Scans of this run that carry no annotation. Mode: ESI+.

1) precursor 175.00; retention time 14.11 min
51.023, 5 | 55.054, 6 | 63.023, 4 | 65.039, 28 | 67.054, 6 | 69.070, 6 | 72.044, 9 | 77.041, 4 | 79.059, 6 | 81.077, 12 | 83.093, 4 | 91.059, 21 | 93.074, 8 | 95.053, 6 | 95.090, 8 | 100.079, 6 | 105.071, 9 | 107.087, 9 | 109.065, 6 | 115.054, 7 | 119.049, 100 | 119.085, 8 | 120.052, 9 | 121.101, 6 | 128.062, 5 | 131.085, 4 | 133.101, 4

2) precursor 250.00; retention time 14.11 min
53.039, 36 | 55.054, 42 | 59.061, 38 | 65.039, 44 | 67.054, 38 | 69.070, 29 | 69.992, 29 | 71.049, 25 | 77.041, 32 | 79.059, 54 | 81.077, 57 | 91.059, 100 | 93.074, 39 | 95.053, 48 | 95.090, 56 | 102.094, 34 | 105.046, 24 | 105.071, 39 | 107.087, 41 | 109.101, 39 | 113.034, 37 | 115.054, 57 | 119.085, 44 | 121.101, 51 | 123.080, 26 | 123.117, 29 | 128.062, 42 | 133.101, 29 | 145.101, 26 | 147.117, 24 | 152.062, 20 | 159.117, 35 | 161.132, 24 | 200.066, 20 | 209.059, 27 | 244.092, 33

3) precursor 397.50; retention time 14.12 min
55.054, 6 | 59.061, 100 | 67.054, 7 | 79.059, 8 | 81.077, 10 | 84.087, 9 | 91.059, 11 | 93.074, 4 | 95.090, 5 | 101.062, 13 | 102.094, 23 | 105.071, 5 | 115.075, 7

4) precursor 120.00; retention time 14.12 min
50.015, 16 | 51.023, 17 | 53.002, 12 | 53.039, 21 | 55.018, 10 | 55.054, 39 | 58.029, 8 | 58.065, 40 | 59.049, 59 | 59.073, 35 | 60.045, 36 | 62.929, 12 | 62.963, 7 | 63.023, 6 | 64.927, 7 | 65.039, 33 | 67.054, 39 | 69.034, 8 | 69.070, 22 | 71.049, 7 | 77.041, 8 | 79.059, 41 | 81.077, 29 | 91.059, 70 | 93.074, 18 | 95.053, 24 | 95.090, 13 | 98.987, 100 | 100.079, 15 | 103.056, 10 | 105.046, 17 | 105.071, 30 | 107.087, 7 | 115.054, 7 | 117.070, 7 | 118.086, 23

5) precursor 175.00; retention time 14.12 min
51.023, 6 | 53.039, 7 | 55.054, 9 | 63.023, 6 | 65.039, 34 | 67.054, 8 | 69.070, 8 | 72.044, 10 | 77.041, 6 | 79.059, 10 | 81.077, 14 | 83.093, 6 | 89.045, 4 | 91.059, 25 | 93.074, 11 | 95.053, 10 | 95.090, 12 | 100.079, 6 | 105.046, 4 | 105.071, 13 | 107.087, 12 | 109.065, 7 | 109.101, 4 | 115.054, 11 | 119.049, 100 | 119.085, 12 | 120.052, 9 | 121.101, 8 | 128.062, 7 | 131.085, 5 | 133.101, 6 | 145.101, 6 | 159.117, 5

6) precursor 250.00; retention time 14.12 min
53.039, 39 | 55.054, 39 | 59.061, 37 | 65.039, 46 | 67.054, 37 | 69.070, 25 | 69.992, 24 | 71.049, 26 | 77.041, 39 | 79.059, 49 | 81.077, 55 | 91.059, 100 | 93.074, 36 | 95.053, 51 | 95.090, 56 | 102.094, 31 | 105.046, 26 | 105.071, 41 | 107.087, 39 | 109.101, 37 | 113.034, 33 | 115.054, 55 | 119.085, 43 | 121.101, 53 | 123.080, 24 | 123.117, 24 | 128.062, 38 | 133.101, 27 | 135.117, 23 | 145.101, 28 | 147.117, 24 | 152.062, 32 | 159.117, 35 | 161.132, 25 | 209.060, 76 | 244.093, 31

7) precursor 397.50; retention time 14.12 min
55.054, 6 | 59.061, 100 | 67.054, 7 | 79.059, 8 | 81.077, 9 | 84.087, 8 | 91.059, 10 | 93.074, 4 | 95.090, 4 | 101.062, 13 | 102.094, 20 | 105.071, 6 | 115.075, 6

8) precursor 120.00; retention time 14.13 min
50.015, 16 | 51.023, 19 | 53.002, 12 | 53.039, 21 | 55.018, 9 | 55.055, 37 | 58.029, 9 | 58.065, 42 | 59.049, 70 | 59.073, 32 | 60.045, 34 | 62.929, 11 | 62.963, 7 | 63.023, 6 | 65.039, 37 | 67.054, 44 | 69.034, 7 | 69.070, 23 | 71.049, 7 | 77.041, 6 | 79.059, 40 | 81.077, 25 | 91.059, 68 | 93.074, 17 | 95.053, 26 | 95.090, 11 | 96.049, 6 | 98.987, 100 | 100.079, 17 | 103.056, 11 | 105.046, 17 | 105.071, 29 | 107.087, 6 | 115.054, 8 | 117.070, 8 | 118.086, 23

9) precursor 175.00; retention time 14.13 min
51.023, 10 | 53.039, 9 | 55.054, 14 | 57.070, 6 | 63.023, 9 | 65.039, 43 | 67.054, 12 | 69.070, 13 | 72.044, 11 | 77.041, 7 | 79.059, 13 | 81.077, 20 | 83.093, 8 | 89.045, 6 | 91.059, 32 | 93.074, 14 | 95.053, 12 | 95.090, 16 | 100.079, 6 | 105.046, 6 | 105.071, 18 | 107.087, 15 | 109.065, 7 | 109.101, 6 | 115.054, 13 | 119.049, 100 | 119.085, 17 | 120.052, 9 | 121.028, 6 | 121.101, 10 | 128.062, 8 | 131.085, 8 | 133.101, 8 | 145.101, 8 | 149.023, 14 | 159.117, 6

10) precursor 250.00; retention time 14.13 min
53.039, 26 | 55.054, 23 | 59.061, 24 | 65.039, 30 | 67.054, 24 | 69.070, 17 | 69.992, 16 | 71.049, 16 | 77.041, 30 | 79.059, 33 | 81.077, 33 | 91.059, 63 | 93.074, 24 | 95.053, 36 | 95.090, 33 | 102.094, 17 | 105.046, 18 | 105.071, 25 | 107.087, 25 | 109.101, 24 | 113.034, 21 | 115.054, 35 | 119.085, 27 | 121.101, 33 | 123.080, 16 | 123.117, 17 | 128.062, 25 | 133.101, 19 | 145.101, 16 | 152.062, 31 | 153.070, 19 | 159.117, 19 | 161.132, 17 | 209.059, 100 | 210.063, 16 | 244.092, 20

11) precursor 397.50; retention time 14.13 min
55.054, 5 | 59.061, 100 | 67.054, 6 | 79.059, 7 | 81.077, 8 | 84.087, 7 | 91.059, 9 | 101.062, 14 | 102.094, 16 | 105.071, 5 | 115.075, 6

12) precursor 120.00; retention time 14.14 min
50.015, 16 | 51.023, 17 | 53.002, 15 | 53.039, 21 | 55.018, 9 | 55.054, 38 | 58.029, 8 | 58.065, 41 | 59.049, 56 | 59.073, 30 | 60.045, 34 | 62.929, 10 | 62.963, 6 | 63.023, 6 | 65.039, 53 | 67.054, 48 | 69.034, 7 | 69.070, 25 | 71.049, 7 | 77.041, 7 | 79.059, 44 | 81.077, 30 | 91.059, 67 | 93.074, 20 | 95.053, 26 | 95.090, 12 | 96.049, 6 | 98.987, 100 | 100.079, 16 | 103.056, 12 | 105.046, 16 | 105.071, 31 | 107.087, 7 | 115.054, 8 | 117.070, 7 | 118.086, 24

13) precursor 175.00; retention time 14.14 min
51.023, 14 | 53.039, 14 | 55.054, 18 | 57.070, 10 | 63.023, 18 | 65.039, 64 | 67.054, 16 | 69.070, 17 | 72.044, 13 | 77.041, 11 | 79.059, 19 | 81.077, 26 | 83.093, 12 | 91.059, 41 | 93.074, 21 | 95.053, 21 | 95.090, 21 | 105.046, 12 | 105.071, 24 | 107.087, 20 | 109.065, 9 | 109.101, 9 | 115.054, 22 | 119.049, 100 | 119.085, 23 | 121.028, 30 | 121.039, 14 | 121.101, 12 | 128.062, 12 | 131.085, 10 | 133.101, 12 | 135.044, 12 | 138.993, 9 | 145.101, 9 | 149.023, 78 | 163.039, 17

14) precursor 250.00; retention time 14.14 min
53.039, 22 | 55.054, 18 | 59.061, 18 | 65.039, 26 | 67.054, 21 | 69.070, 13 | 69.992, 13 | 71.049, 14 | 77.041, 25 | 79.059, 25 | 81.077, 27 | 91.059, 47 | 93.074, 20 | 95.053, 27 | 95.090, 26 | 102.094, 11 | 105.046, 16 | 105.071, 19 | 107.087, 18 | 109.101, 20 | 113.034, 15 | 115.054, 26 | 119.085, 18 | 121.101, 23 | 123.080, 12 | 123.117, 12 | 128.062, 18 | 133.101, 14 | 145.101, 12 | 149.023, 31 | 152.062, 29 | 153.070, 19 | 159.117, 13 | 209.059, 100 | 210.063, 16 | 244.092, 14

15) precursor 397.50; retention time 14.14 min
55.054, 6 | 59.061, 100 | 67.054, 6 | 79.059, 7 | 81.077, 8 | 84.087, 6 | 91.059, 10 | 95.090, 4 | 101.062, 15 | 102.094, 15 | 105.071, 5 | 115.075, 5

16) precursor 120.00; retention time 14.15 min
50.015, 20 | 51.023, 18 | 53.002, 19 | 53.039, 24 | 55.018, 10 | 55.054, 40 | 58.029, 8 | 58.065, 46 | 59.049, 56 | 59.073, 32 | 60.045, 35 | 62.929, 10 | 62.963, 7 | 65.039, 93 | 67.054, 58 | 69.034, 8 | 69.070, 30 | 71.049, 7 | 77.041, 8 | 79.059, 47 | 81.077, 34 | 91.059, 69 | 93.038, 13 | 93.074, 18 | 95.053, 27 | 95.090, 12 | 98.987, 100 | 100.079, 13 | 103.056, 11 | 105.046, 16 | 105.071, 34 | 107.087, 8 | 109.101, 7 | 111.044, 13 | 115.054, 9 | 118.086, 27

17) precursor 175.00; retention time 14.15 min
51.023, 10 | 53.002, 6 | 53.039, 9 | 55.054, 9 | 57.070, 7 | 63.023, 15 | 65.039, 46 | 67.054, 7 | 69.070, 9 | 72.044, 5 | 77.041, 6 | 79.059, 10 | 81.077, 13 | 83.093, 6 | 91.059, 21 | 93.038, 7 | 93.074, 10 | 95.053, 12 | 95.090, 11 | 105.046, 8 | 105.071, 13 | 107.087, 10 | 111.044, 6 | 115.054, 9 | 119.049, 38 | 119.085, 12 | 121.028, 38 | 121.039, 16 | 121.101, 7 | 128.062, 5 | 133.028, 8 | 133.101, 6 | 135.044, 11 | 149.023, 100 | 150.027, 9 | 163.039, 21

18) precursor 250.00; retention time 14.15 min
51.023, 10 | 53.039, 19 | 55.054, 15 | 59.061, 15 | 65.039, 29 | 67.054, 17 | 69.070, 12 | 69.992, 12 | 71.049, 13 | 77.041, 23 | 79.059, 23 | 81.077, 22 | 91.059, 43 | 93.074, 20 | 95.053, 27 | 95.090, 25 | 105.046, 14 | 105.071, 17 | 107.087, 19 | 109.101, 21 | 113.034, 15 | 115.054, 24 | 119.085, 18 | 121.101, 20 | 123.080, 14 | 128.062, 17 | 133.101, 13 | 145.101, 10 | 147.117, 11 | 149.023, 71 | 152.062, 27 | 153.070, 18 | 159.117, 13 | 209.059, 100 | 210.063, 17 | 244.092, 13

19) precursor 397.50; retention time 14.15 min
55.054, 5 | 59.061, 100 | 67.054, 6 | 79.059, 7 | 81.077, 8 | 84.087, 5 | 91.059, 10 | 95.090, 4 | 101.062, 15 | 102.094, 13 | 105.071, 5 | 115.075, 6

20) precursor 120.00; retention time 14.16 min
50.015, 16 | 51.023, 14 | 53.002, 15 | 53.039, 17 | 55.018, 8 | 55.054, 32 | 58.029, 5 | 58.065, 30 | 59.049, 41 | 59.073, 24 | 60.045, 26 | 62.929, 10 | 62.963, 6 | 63.023, 5 | 65.039, 100 | 67.054, 51 | 69.034, 6 | 69.070, 25 | 71.049, 6 | 77.041, 6 | 79.059, 33 | 81.077, 26 | 91.059, 53 | 93.038, 17 | 93.074, 11 | 95.053, 19 | 95.090, 9 | 98.987, 69 | 100.079, 11 | 103.056, 7 | 105.046, 13 | 105.071, 22 | 109.101, 5 | 111.044, 14 | 115.054, 8 | 118.086, 18

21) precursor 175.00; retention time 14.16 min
51.023, 8 | 53.002, 5 | 53.039, 6 | 55.054, 5 | 63.023, 13 | 65.039, 39 | 67.054, 4 | 69.070, 5 | 77.041, 5 | 79.059, 7 | 81.077, 7 | 91.059, 12 | 93.038, 7 | 93.074, 6 | 95.053, 9 | 95.090, 6 | 105.046, 6 | 105.071, 8 | 107.087, 6 | 111.044, 5 | 115.054, 6 | 119.049, 18 | 119.085, 7 | 121.028, 40 | 121.039, 17 | 133.028, 8 | 135.044, 11 | 149.023, 100 | 150.027, 10 | 163.039, 20

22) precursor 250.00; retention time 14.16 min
53.039, 18 | 55.054, 16 | 59.061, 13 | 65.039, 34 | 67.054, 16 | 69.070, 12 | 71.049, 13 | 77.041, 22 | 79.059, 21 | 81.077, 20 | 91.059, 41 | 93.074, 20 | 95.053, 24 | 95.090, 22 | 105.046, 13 | 105.071, 18 | 107.087, 16 | 109.101, 20 | 113.034, 12 | 115.054, 22 | 119.085, 16 | 121.101, 18 | 123.080, 15 | 123.117, 10 | 128.062, 14 | 133.101, 14 | 135.117, 10 | 147.117, 10 | 149.023, 100 | 152.062, 22 | 153.070, 15 | 159.117, 14 | 177.127, 11 | 209.059, 78 | 210.063, 12 | 244.092, 11

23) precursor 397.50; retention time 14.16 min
55.054, 5 | 59.061, 100 | 67.054, 6 | 79.059, 8 | 81.077, 8 | 84.087, 5 | 91.059, 11 | 95.090, 5 | 101.062, 16 | 102.094, 13 | 105.071, 6 | 115.075, 6

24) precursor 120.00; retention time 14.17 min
50.015, 14 | 51.023, 13 | 53.002, 14 | 53.039, 12 | 55.018, 7 | 55.054, 25 | 57.034, 4 | 58.065, 24 | 59.049, 34 | 59.073, 17 | 60.045, 20 | 62.929, 5 | 63.023, 6 | 65.039, 100 | 67.054, 43 | 69.070, 21 | 71.049, 5 | 74.015, 5 | 77.041, 5 | 79.059, 30 | 81.077, 23 | 91.059, 42 | 93.038, 18 | 93.074, 10 | 95.053, 17 | 95.090, 7 | 98.987, 51 | 100.079, 9 | 103.056, 5 | 105.046, 10 | 105.071, 19 | 107.087, 5 | 109.101, 5 | 111.044, 16 | 115.054, 5 | 118.086, 13

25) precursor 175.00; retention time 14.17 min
50.015, 4 | 51.023, 8 | 53.002, 5 | 53.039, 6 | 55.054, 4 | 63.023, 14 | 65.039, 37 | 77.041, 5 | 79.059, 6 | 81.077, 6 | 91.059, 10 | 93.038, 7 | 93.074, 5 | 95.053, 8 | 95.090, 5 | 105.046, 6 | 105.071, 7 | 107.087, 5 | 111.044, 5 | 115.054, 5 | 119.049, 11 | 119.085, 6 | 121.028, 39 | 121.039, 17 | 133.028, 8 | 135.044, 10 | 149.023, 100 | 150.027, 10 | 163.039, 20 | 164.040, 5

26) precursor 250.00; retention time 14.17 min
53.039, 16 | 55.054, 15 | 59.061, 11 | 65.039, 32 | 67.054, 13 | 69.070, 10 | 71.049, 12 | 77.041, 20 | 79.059, 19 | 81.077, 18 | 85.071, 9 | 91.059, 37 | 93.074, 22 | 95.053, 20 | 95.090, 20 | 105.046, 12 | 105.071, 16 | 107.087, 17 | 109.101, 18 | 111.080, 10 | 113.034, 10 | 115.054, 19 | 119.085, 15 | 121.101, 14 | 123.080, 16 | 128.062, 12 | 133.101, 13 | 135.117, 10 | 149.023, 100 | 152.062, 15 | 153.070, 9 | 159.117, 14 | 175.148, 10 | 177.127, 12 | 209.059, 47 | 244.092, 9

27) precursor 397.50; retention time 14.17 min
55.054, 5 | 59.061, 100 | 67.054, 6 | 79.059, 7 | 81.077, 7 | 84.087, 4 | 91.059, 10 | 95.090, 4 | 101.062, 14 | 102.094, 10 | 105.071, 5 | 115.075, 6

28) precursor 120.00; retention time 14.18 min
50.015, 15 | 51.023, 16 | 53.002, 15 | 53.039, 12 | 55.018, 7 | 55.054, 25 | 58.065, 22 | 59.049, 30 | 59.073, 18 | 60.045, 18 | 62.929, 5 | 62.963, 5 | 63.023, 5 | 65.039, 100 | 67.054, 43 | 69.033, 5 | 69.070, 19 | 71.049, 5 | 74.015, 5 | 77.041, 6 | 79.059, 29 | 81.077, 21 | 91.059, 40 | 93.038, 16 | 93.074, 11 | 95.053, 16 | 95.090, 7 | 98.987, 49 | 100.079, 9 | 103.056, 7 | 105.046, 10 | 105.071, 18 | 107.087, 5 | 111.044, 14 | 115.054, 6 | 118.086, 14

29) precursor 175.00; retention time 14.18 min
51.023, 7 | 53.002, 5 | 53.039, 6 | 63.023, 13 | 65.039, 37 | 67.054, 4 | 69.070, 4 | 77.041, 5 | 79.059, 6 | 81.077, 6 | 91.059, 9 | 93.038, 7 | 93.074, 5 | 95.053, 9 | 95.090, 5 | 105.046, 6 | 105.071, 8 | 107.087, 5 | 111.044, 6 | 115.054, 5 | 119.049, 9 | 119.085, 6 | 121.028, 40 | 121.039, 18 | 123.044, 5 | 133.028, 9 | 133.101, 4 | 135.044, 11 | 149.023, 100 | 150.027, 10 | 163.039, 21 | 164.040, 7

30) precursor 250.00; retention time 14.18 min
53.039, 15 | 55.054, 15 | 59.061, 10 | 65.039, 29 | 67.054, 14 | 69.070, 10 | 71.049, 14 | 77.041, 15 | 79.059, 19 | 81.077, 19 | 91.059, 39 | 93.074, 24 | 95.053, 19 | 95.090, 20 | 105.046, 10 | 105.071, 17 | 107.087, 18 | 109.101, 19 | 111.080, 11 | 113.034, 10 | 115.054, 19 | 119.085, 16 | 121.101, 16 | 123.080, 18 | 128.062, 13 | 133.101, 15 | 135.117, 11 | 137.096, 9 | 147.117, 10 | 149.023, 100 | 152.062, 11 | 159.117, 18 | 175.148, 12 | 177.127, 15 | 193.159, 10 | 209.060, 36

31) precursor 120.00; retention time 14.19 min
50.015, 14 | 51.023, 15 | 53.002, 14 | 53.039, 13 | 55.018, 8 | 55.054, 28 | 58.065, 27 | 59.049, 34 | 59.073, 21 | 60.045, 21 | 62.929, 6 | 62.963, 5 | 63.023, 7 | 65.039, 100 | 67.054, 44 | 69.070, 20 | 71.049, 5 | 74.015, 5 | 77.041, 6 | 79.059, 29 | 81.077, 24 | 91.059, 46 | 93.038, 17 | 93.074, 12 | 95.053, 18 | 95.090, 7 | 98.987, 63 | 100.079, 11 | 103.057, 7 | 105.046, 11 | 105.071, 19 | 107.087, 5 | 109.101, 5 | 111.044, 15 | 115.054, 5 | 118.086, 16

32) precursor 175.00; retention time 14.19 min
51.023, 9 | 53.002, 5 | 53.039, 6 | 55.054, 5 | 63.023, 14 | 65.039, 40 | 67.054, 5 | 68.979, 4 | 69.070, 4 | 77.041, 6 | 79.059, 7 | 81.077, 8 | 91.059, 13 | 93.038, 7 | 93.074, 5 | 95.053, 10 | 95.090, 5 | 105.046, 7 | 105.071, 9 | 107.087, 6 | 111.044, 6 | 115.054, 6 | 119.049, 10 | 119.085, 7 | 121.028, 39 | 121.039, 17 | 123.044, 8 | 128.062, 4 | 133.028, 8 | 133.101, 5 | 135.044, 11 | 136.021, 4 | 149.023, 100 | 150.027, 9 | 163.039, 19 | 164.040, 9

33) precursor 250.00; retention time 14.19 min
53.039, 17 | 55.054, 17 | 59.061, 12 | 65.039, 33 | 67.054, 18 | 69.070, 11 | 71.049, 15 | 77.041, 19 | 79.059, 25 | 81.077, 22 | 91.059, 49 | 93.074, 28 | 95.053, 23 | 95.090, 23 | 105.046, 13 | 105.071, 18 | 107.087, 20 | 109.101, 20 | 111.080, 12 | 113.034, 12 | 115.054, 25 | 119.085, 19 | 121.101, 17 | 123.080, 19 | 128.062, 16 | 131.085, 11 | 133.101, 17 | 137.096, 12 | 147.117, 12 | 149.023, 100 | 152.062, 12 | 159.117, 19 | 175.148, 13 | 177.127, 17 | 209.060, 31 | 244.092, 12

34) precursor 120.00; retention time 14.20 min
50.015, 17 | 51.023, 18 | 53.002, 15 | 53.039, 19 | 55.018, 8 | 55.054, 34 | 58.029, 6 | 58.065, 32 | 59.049, 39 | 59.073, 25 | 60.045, 22 | 62.929, 8 | 63.023, 8 | 64.927, 5 | 65.039, 100 | 67.054, 53 | 69.033, 7 | 69.070, 21 | 71.049, 5 | 77.041, 7 | 79.059, 35 | 81.077, 27 | 91.059, 59 | 93.038, 16 | 93.074, 11 | 95.053, 20 | 95.090, 8 | 98.987, 68 | 100.079, 13 | 103.056, 8 | 105.046, 12 | 105.071, 21 | 107.074, 6 | 107.087, 6 | 111.044, 14 | 118.086, 20

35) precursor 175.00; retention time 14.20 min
51.023, 9 | 53.002, 5 | 53.039, 8 | 55.054, 7 | 63.023, 15 | 65.039, 39 | 67.054, 7 | 69.070, 5 | 77.041, 8 | 79.059, 9 | 81.077, 10 | 91.059, 16 | 93.038, 7 | 93.074, 7 | 95.053, 11 | 95.090, 7 | 105.046, 7 | 105.071, 13 | 107.087, 7 | 111.044, 5 | 115.054, 8 | 119.049, 11 | 119.085, 10 | 121.028, 38 | 121.039, 17 | 123.044, 13 | 133.028, 9 | 133.101, 6 | 135.044, 12 | 136.021, 6 | 138.993, 5 | 149.023, 100 | 150.027, 9 | 161.096, 5 | 163.039, 22 | 164.040, 12

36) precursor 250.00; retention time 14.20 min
53.039, 20 | 55.054, 21 | 59.061, 15 | 65.039, 35 | 67.054, 20 | 69.070, 16 | 71.049, 18 | 77.041, 19 | 79.059, 27 | 81.077, 28 | 91.059, 52 | 93.074, 32 | 95.053, 25 | 95.090, 29 | 105.071, 23 | 107.087, 26 | 109.101, 25 | 111.080, 15 | 113.034, 17 | 115.054, 26 | 119.085, 22 | 121.101, 22 | 123.080, 23 | 128.062, 18 | 133.101, 21 | 135.117, 14 | 137.096, 13 | 147.117, 14 | 149.023, 100 | 152.062, 13 | 159.117, 24 | 161.096, 15 | 175.148, 15 | 177.127, 20 | 209.059, 32 | 244.093, 15

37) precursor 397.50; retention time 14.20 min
55.054, 5 | 59.061, 100 | 67.054, 6 | 79.059, 7 | 81.077, 7 | 91.059, 11 | 95.090, 4 | 101.062, 10 | 102.094, 7 | 105.071, 5 | 115.075, 5

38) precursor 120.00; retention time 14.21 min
50.015, 22 | 51.023, 20 | 53.002, 18 | 53.039, 21 | 55.018, 11 | 55.054, 36 | 58.029, 6 | 58.065, 38 | 59.049, 51 | 59.073, 30 | 60.045, 28 | 62.929, 11 | 63.023, 8 | 65.039, 100 | 67.054, 54 | 69.034, 8 | 69.070, 22 | 71.049, 7 | 77.041, 9 | 79.059, 38 | 81.077, 31 | 91.059, 63 | 93.038, 16 | 93.074, 15 | 95.053, 24 | 95.090, 11 | 98.987, 85 | 100.079, 13 | 103.056, 9 | 105.046, 14 | 105.071, 28 | 107.087, 6 | 111.044, 12 | 115.054, 8 | 117.070, 6 | 118.086, 23

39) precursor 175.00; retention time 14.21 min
51.023, 12 | 53.039, 10 | 55.054, 7 | 63.023, 16 | 65.039, 43 | 67.054, 9 | 68.979, 6 | 69.070, 6 | 77.041, 9 | 79.059, 11 | 81.077, 13 | 91.059, 20 | 93.074, 9 | 95.053, 15 | 95.090, 10 | 105.046, 8 | 105.071, 16 | 107.087, 8 | 108.004, 6 | 115.054, 11 | 119.049, 13 | 119.085, 14 | 121.028, 39 | 121.039, 18 | 121.101, 6 | 123.044, 13 | 128.062, 6 | 133.028, 7 | 133.101, 7 | 135.044, 11 | 136.021, 7 | 149.023, 100 | 150.027, 9 | 158.096, 8 | 163.039, 20 | 164.040, 14

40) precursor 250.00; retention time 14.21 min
53.039, 27 | 55.054, 31 | 59.061, 22 | 65.039, 49 | 67.054, 28 | 69.070, 19 | 69.992, 16 | 71.049, 20 | 77.041, 28 | 79.059, 37 | 81.077, 35 | 91.059, 78 | 93.074, 38 | 95.053, 33 | 95.090, 35 | 105.046, 19 | 105.071, 29 | 107.087, 31 | 109.101, 30 | 111.080, 19 | 113.034, 19 | 115.054, 39 | 119.085, 29 | 121.101, 27 | 123.080, 27 | 128.062, 27 | 133.101, 26 | 135.117, 18 | 137.096, 17 | 147.117, 17 | 149.023, 100 | 159.117, 26 | 175.148, 17 | 177.127, 20 | 209.059, 31 | 244.092, 19

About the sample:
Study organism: Air samples (PM2.5)
Instrument: Q Exactive HF-X
Preparation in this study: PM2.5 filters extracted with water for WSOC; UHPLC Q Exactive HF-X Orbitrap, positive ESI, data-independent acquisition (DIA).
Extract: water (water-soluble organic compounds)
Material: PM2.5 air particulate
Study: MCOH LC-Orbitrap HRMS ESI+ WSOC Dataset
